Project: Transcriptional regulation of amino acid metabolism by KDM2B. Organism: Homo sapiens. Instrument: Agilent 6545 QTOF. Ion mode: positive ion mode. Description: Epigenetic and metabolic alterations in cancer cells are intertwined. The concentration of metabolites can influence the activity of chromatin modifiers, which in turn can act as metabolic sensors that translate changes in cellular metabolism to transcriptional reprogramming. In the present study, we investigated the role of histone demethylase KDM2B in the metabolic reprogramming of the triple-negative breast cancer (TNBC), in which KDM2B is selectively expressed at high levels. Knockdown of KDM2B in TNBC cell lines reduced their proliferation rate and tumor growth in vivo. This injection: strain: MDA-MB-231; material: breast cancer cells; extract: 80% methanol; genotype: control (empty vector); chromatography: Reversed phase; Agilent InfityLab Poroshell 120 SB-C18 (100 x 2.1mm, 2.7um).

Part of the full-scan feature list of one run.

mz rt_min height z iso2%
390.2838 16.13 2.6e5 - -
371.1000 16.13 2.2e5 - -
252.1948 16.14 1.1e6 - -
373.2568 16.14 2.5e5 - -
313.2726 16.14 2.1e5 - -
278.1745 16.15 5.0e5 - -
257.2103 16.15 4.0e5 - -
183.1010 16.15 2.2e5 - -
265.2155 16.15 1.9e5 - -
383.1264 16.15 1.8e5 1 -
174.9877 16.17 3.7e5 - -
303.2306 16.17 2.3e5 - -
318.1899 16.17 1.9e5 - -
298.2732 16.18 7.6e5 - -
402.3738 16.18 2.9e5 - -
108.0808 16.18 2.2e5 - -
326.3237 16.18 1.9e5 - -
446.4169 16.20 6.8e5 - -
384.3455 16.20 6.4e5 - -
429.1122 16.20 5.6e5 - -
241.2263 16.20 5.6e5 - -
306.2633 16.20 1.9e5 - -
348.2524 16.21 3.9e5 - -
290.1587 16.21 2.0e5 - -
152.0083 16.25 3.4e5 - -
227.2111 16.25 2.3e5 - -
169.0854 16.26 2.6e5 - -
273.2050 16.26 2.3e5 - -
519.1422 16.27 5.6e5 1 -
952.8678 16.27 4.1e5 - -
352.2687 16.27 2.0e5 - -
303.2309 16.27 1.8e5 - -
369.1247 16.28 5.2e5 1 -
402.3572 16.28 4.7e5 - -
373.3655 16.28 2.7e5 - -
269.2101 16.28 2.7e5 - -
386.1517 16.28 1.9e5 - -
386.3523 16.28 1.8e5 - -
515.4466 16.28 1.8e5 - -
163.1324 16.28 1.8e5 - -
356.3150 16.28 1.7e5 - -
287.2208 16.29 1.2e6 - -
111.1168 16.29 7.6e5 - -
247.1684 16.29 1.8e5 - -
468.3073 16.30 4.2e5 1 -
390.2831 16.32 2.3e5 - -
339.3355 16.33 9.3e5 1 -
256.2264 16.33 3.4e5 - -
308.2785 16.34 2.8e5 - -
307.1895 16.35 4.8e5 - -
200.9450 16.35 3.6e5 - -
214.2160 16.36 6.3e5 - -
344.3149 16.36 2.4e5 - -
200.2001 16.36 2.2e5 - -
459.4418 16.36 2.1e5 - -
276.2160 16.37 1.9e5 - -
356.2782 16.37 1.9e5 - -
678.6934 16.38 2.2e5 1 -
352.3046 16.40 4.6e5 - -
328.2141 16.40 2.8e5 - -
317.3035 16.40 2.3e5 - -
227.2112 16.41 1.8e5 - -
403.2317 16.42 5.4e5 - -
300.2889 16.42 2.9e5 - -
297.2413 16.43 9.9e5 - -
245.1936 16.43 7.1e5 - -
209.1528 16.43 5.3e5 1 -
314.2684 16.43 4.7e5 - -
311.2572 16.43 4.1e5 - -
290.1587 16.43 2.2e5 - -
484.4609 16.43 2.0e5 - -
169.1331 16.43 1.9e5 - -
396.3309 16.44 7.8e5 1 -
258.2417 16.44 6.2e5 - -
211.1687 16.44 3.3e5 - -
782.7296 16.44 1.9e5 - -
390.3204 16.44 1.8e5 - -
242.2107 16.45 9.5e5 - -
226.1792 16.45 9.0e5 - -
243.1946 16.45 8.0e5 - -
330.2624 16.45 4.5e5 - -
373.3765 16.45 2.7e5 - -
173.1320 16.45 2.4e5 - -
253.2150 16.47 1.4e6 1 -
235.2047 16.47 8.6e5 - -
95.0857 16.47 5.1e5 - -
198.1847 16.47 4.0e5 - -
257.2104 16.47 3.1e5 - -
386.3260 16.47 2.9e5 - -
193.1583 16.47 2.7e5 - -
232.1900 16.47 2.3e5 - -
340.3387 16.47 2.2e5 - -
181.1582 16.47 1.9e5 - -
299.2576 16.48 1.3e6 1 -
780.7255 16.48 9.0e5 1 -
263.2358 16.48 4.8e5 - -
295.2260 16.48 4.3e5 - -
317.2873 16.48 3.1e5 - -
259.1897 16.48 2.8e5 - -
163.1476 16.48 2.1e5 - -
302.2678 16.49 7.9e5 1 -
440.3580 16.49 6.7e5 - -
465.3745 16.49 3.3e5 - -
939.8545 16.49 2.0e5 - -
301.2153 16.50 2.3e5 - -
287.2391 16.50 2.2e5 - -
571.4879 16.50 2.2e5 - -
83.0859 16.50 2.2e5 - -
484.3833 16.51 7.0e5 1 -
353.3510 16.51 6.1e5 - -
488.3571 16.52 2.8e5 - -
518.4568 16.53 8.4e5 - -
111.0804 16.53 2.7e5 - -
300.2889 16.53 2.5e5 - -
255.2312 16.55 1.0e6 - -
385.3481 16.55 8.8e5 - -
339.2050 16.55 6.9e5 1 -
177.0066 16.55 1.9e5 - -
573.4874 16.55 1.8e5 - -
468.3072 16.56 4.6e5 1 -
425.4179 16.56 3.5e5 - -
176.1429 16.56 2.0e5 - -
441.2973 16.56 1.9e5 - -
505.1431 16.58 6.3e5 1 -
309.3261 16.58 3.4e5 - -
269.2468 16.58 2.8e5 - -
352.2686 16.58 2.4e5 - -
312.9139 16.58 2.2e5 - -
440.4083 16.59 9.0e5 - -
616.4617 16.59 2.2e5 - -
298.2733 16.59 2.2e5 - -
396.4065 16.60 2.2e5 - -
83.0859 16.60 2.1e5 - -
390.2843 16.61 1.4e6 - -
951.8701 16.61 3.2e5 - -
227.1997 16.61 2.2e5 - -
315.1733 16.61 2.0e5 - -
660.4871 16.61 1.8e5 - -
517.4612 16.63 4.8e5 - -
494.3219 16.63 2.5e5 - -
183.1010 16.63 2.0e5 - -
272.2574 16.63 1.8e5 - -
327.2630 16.64 4.7e5 - -
221.1892 16.64 3.7e5 - -
329.2103 16.64 2.9e5 - -
117.0908 16.64 2.8e5 - -
290.1587 16.64 2.2e5 - -
425.3796 16.66 4.1e5 - -
169.1330 16.66 2.5e5 - -
362.2890 16.66 2.1e5 - -
415.4132 16.66 1.9e5 - -
165.0934 16.66 1.9e5 - -
125.0959 16.66 1.9e5 - -
307.2009 16.66 1.8e5 - -
395.4041 16.67 5.3e5 - -
83.0607 16.67 2.0e5 - -
319.1556 16.67 2.0e5 - -
358.3671 16.68 4.8e5 - -
288.2523 16.70 9.0e5 - -
372.2399 16.70 3.2e5 - -
199.1797 16.71 7.5e5 - -
396.2412 16.71 4.4e5 - -
157.1332 16.71 4.4e5 - -
225.2208 16.71 3.5e5 - -
533.4597 16.71 2.7e5 - -
246.2418 16.71 1.8e5 - -
314.2682 16.72 4.8e5 - -
381.3727 16.72 2.6e5 - -
131.9611 16.72 2.3e5 - -
348.3359 16.72 2.0e5 - -
312.3617 16.72 1.8e5 - -
317.3035 16.73 2.9e5 - -
370.3308 16.73 2.5e5 - -
369.3825 16.73 1.9e5 - -
325.3206 16.74 4.3e5 - -
223.2049 16.75 3.4e5 - -
331.2478 16.75 2.7e5 - -
205.1614 16.75 1.9e5 - -
465.4484 16.76 3.9e5 - -
341.3500 16.76 2.7e5 - -
308.2941 16.76 2.5e5 - -
276.8921 16.76 1.7e5 - -
234.1330 16.76 1.7e5 - -
675.6740 16.78 9.4e5 1 -
298.2733 16.78 2.1e5 - -
438.2639 16.79 1.3e6 1 -
339.2050 16.79 1.2e6 - -
272.2572 16.79 4.4e5 - -
386.3887 16.80 3.0e5 - -
490.4441 16.80 2.2e5 - -
94.0653 16.80 2.0e5 - -
355.3678 16.81 1.4e6 1 -
360.3223 16.81 1.1e6 - -
321.3149 16.81 5.5e5 1 -
169.0855 16.81 2.4e5 - -
327.3362 16.82 6.7e5 1 -
152.0052 16.82 2.6e5 - -
352.2685 16.82 2.3e5 - -
383.1392 16.83 4.3e5 - -
480.1552 16.83 2.4e5 - -
194.1534 16.83 2.3e5 - -
224.0339 16.83 1.8e5 - -
351.3248 16.83 1.8e5 - -
493.4067 16.83 1.7e5 - -
403.3780 16.84 2.2e5 - -
370.3314 16.84 2.0e5 - -
200.1639 16.84 1.8e5 - -
330.2085 16.86 6.4e5 - -
439.4320 16.86 3.6e5 - -
454.4424 16.86 3.0e5 - -
278.2681 16.86 2.3e5 - -
416.2660 16.87 3.0e5 - -
261.2417 16.87 2.1e5 - -
111.1167 16.88 1.8e5 - -
385.3480 16.89 1.1e6 - -
530.3379 16.89 3.3e5 - -
169.1330 16.89 3.1e5 - -
326.2673 16.90 4.6e5 - -
448.3481 16.90 3.9e5 - -
869.6932 16.90 2.3e5 - -
494.3223 16.90 2.2e5 - -
190.1797 16.90 2.1e5 - -
296.2768 16.90 1.9e5 - -
937.8544 16.90 1.9e5 - -
325.3097 16.90 1.8e5 - -
344.3149 16.91 8.9e5 - -
493.3251 16.91 3.4e5 - -
322.2948 16.91 2.2e5 - -
183.1010 16.91 2.1e5 - -
366.3210 16.92 5.8e5 - -
502.2925 16.92 3.2e5 - -
478.3890 16.92 2.1e5 - -
578.5203 16.92 2.0e5 - -
458.3240 16.94 6.1e5 - -
367.3673 16.94 5.8e5 1 -
328.3198 16.94 3.2e5 - -
673.5623 16.94 1.7e5 - -
492.3221 16.96 9.2e5 - -
314.2762 16.96 8.7e5 - -
91.0561 16.96 4.0e5 - -
220.1771 16.96 3.6e5 - -
321.2395 16.96 3.1e5 - -
181.1694 16.96 1.7e5 - -
385.3479 16.97 1.2e6 - -
442.4146 16.97 1.0e6 - -
410.3465 16.97 8.2e5 - -
274.2731 16.97 4.5e5 - -
439.4131 16.97 3.3e5 - -
586.3979 16.97 2.8e5 - -
269.2468 16.97 2.8e5 - -
638.5341 16.97 2.3e5 - -
415.4133 16.97 2.3e5 - -
503.4288 16.97 1.9e5 - -
870.6961 16.97 1.9e5 - -
151.1226 16.97 1.8e5 - -
283.2618 16.98 1.5e6 1 -
271.2259 16.98 1.4e6 - -
353.3509 16.98 1.3e6 1 -
388.3922 16.98 1.2e6 1 -
341.3034 16.98 7.8e5 1 -
253.2149 16.98 6.8e5 - -
454.3738 16.98 6.8e5 - -
440.2657 16.98 4.1e5 - -
374.3438 16.98 3.9e5 - -
265.2516 16.98 3.2e5 - -
460.2924 16.98 3.2e5 - -
586.5096 16.98 3.0e5 - -
381.2964 16.99 1.2e6 1 -
288.2519 16.99 8.6e5 1 -
459.2387 16.99 7.0e5 - -
402.3369 16.99 5.7e5 - -
272.2572 16.99 4.8e5 - -
530.4762 16.99 2.8e5 - -
194.1533 16.99 2.4e5 - -
517.3067 16.99 2.0e5 - -
554.1743 16.99 1.9e5 - -
566.4775 16.99 1.8e5 - -
318.2988 17.00 9.1e5 1 -
519.4590 17.00 4.3e5 - -
370.2940 17.00 4.0e5 - -
298.2732 17.00 3.3e5 - -
724.6045 17.00 2.4e5 - -
534.3324 17.00 2.3e5 - -
143.9585 17.00 1.7e5 - -
404.3718 17.02 2.0e5 - -
83.0608 17.02 2.0e5 - -
334.1848 17.02 1.7e5 - -
465.3745 17.03 7.2e5 - -
408.2291 17.03 6.9e5 - -
498.3996 17.03 6.5e5 - -
267.2674 17.03 6.4e5 - -
542.4242 17.03 6.3e5 - -
396.4065 17.03 3.1e5 - -
509.4221 17.03 2.7e5 - -
331.3019 17.04 4.1e5 - -
436.2587 17.04 3.2e5 - -
380.1978 17.04 2.9e5 - -
201.0059 17.04 1.8e5 - -
309.2527 17.04 1.8e5 - -
422.2898 17.05 2.3e5 - -
416.3911 17.06 8.7e5 - -
403.3775 17.06 2.2e5 - -
368.3142 17.07 2.9e5 - -
278.1589 17.07 2.0e5 - -
373.3764 17.08 5.6e5 - -
630.4773 17.08 4.1e5 - -
674.5042 17.08 3.7e5 - -
185.1644 17.08 2.7e5 - -
520.4568 17.08 2.2e5 - -
346.3202 17.08 2.2e5 - -
533.4665 17.10 4.3e5 - -
91.0392 17.10 2.6e5 - -
334.2937 17.10 1.9e5 - -
358.3297 17.11 2.9e5 - -
200.1639 17.11 2.3e5 - -
326.3049 17.11 1.8e5 - -
295.2732 17.12 8.3e5 1 -
485.2876 17.12 6.6e5 - -
425.3795 17.12 5.6e5 - -
402.3735 17.12 5.4e5 - -
590.4240 17.12 4.6e5 - -
426.4117 17.12 2.6e5 - -
543.4601 17.12 2.3e5 - -
200.9451 17.12 2.2e5 - -
490.4440 17.12 2.0e5 - -
227.2111 17.13 2.3e5 - -
593.4961 17.13 2.0e5 - -
512.4734 17.14 2.3e5 - -
466.4525 17.14 1.8e5 - -
395.4045 17.15 5.7e5 - -
320.2787 17.15 3.1e5 - -
194.1169 17.15 2.9e5 - -
200.2002 17.15 2.1e5 - -
468.3514 17.15 2.1e5 - -
177.0066 17.15 2.1e5 - -
318.1903 17.15 2.0e5 - -
590.5580 17.15 1.9e5 - -
379.2372 17.17 1.4e6 - -
250.0857 17.17 5.3e5 - -
331.2481 17.17 4.2e5 - -
303.2521 17.17 3.7e5 - -
634.4513 17.17 2.9e5 - -
482.3674 17.17 2.2e5 - -
91.0563 17.18 3.8e5 - -
360.3613 17.18 2.7e5 - -
269.2259 17.18 2.3e5 - -
293.1739 17.18 2.0e5 - -
312.3250 17.19 1.7e5 - -
423.4020 17.20 1.9e5 - -
284.2659 17.21 2.2e5 - -
186.0037 17.21 2.0e5 - -
509.5047 17.22 5.9e5 1 -
497.4738 17.22 2.2e5 - -
824.8111 17.22 2.1e5 - -
336.3096 17.22 2.1e5 - -
468.3886 17.23 1.0e6 1 -
331.3012 17.23 5.0e5 - -
393.2892 17.23 4.9e5 - -
129.9795 17.23 3.7e5 - -
938.8514 17.23 3.5e5 1 -
572.4848 17.23 3.4e5 - -
953.8699 17.23 3.3e5 - -
841.8445 17.23 2.3e5 - -
367.1316 17.24 7.3e5 1 -
373.3766 17.24 5.3e5 - -
810.8195 17.24 3.0e5 - -
557.4740 17.24 2.7e5 - -
433.4419 17.24 2.5e5 - -
364.2763 17.24 2.3e5 - -
512.4153 17.26 8.6e5 - -
395.3999 17.26 6.6e5 - -
381.3829 17.26 3.7e5 - -
344.3151 17.27 2.1e5 - -
424.3631 17.28 8.1e5 - -
496.3386 17.28 6.2e5 - -
503.1479 17.28 3.4e5 - -
143.9586 17.28 2.1e5 - -
333.3334 17.28 2.0e5 - -
213.1590 17.28 1.9e5 - -
201.0058 17.28 1.8e5 - -
604.5501 17.29 2.2e5 - -
334.1846 17.29 1.9e5 - -
362.3147 17.30 1.9e5 - -
425.3800 17.31 4.9e5 - -
176.1428 17.31 2.6e5 - -
151.1226 17.31 2.2e5 - -
533.4679 17.32 6.4e5 - -
272.2574 17.32 3.5e5 - -
569.4162 17.32 2.4e5 - -
135.0801 17.32 2.3e5 - -
120.9791 17.34 7.3e5 - -
688.5182 17.34 7.2e5 1 -
290.2682 17.34 2.8e5 - -
602.5355 17.34 2.6e5 - -
417.3363 17.34 2.2e5 - -
308.9187 17.34 1.8e5 - -
556.4409 17.35 1.0e6 1 -
89.1157 17.35 5.1e5 - -
482.4366 17.35 2.3e5 - -
472.4530 17.36 1.2e6 1 -
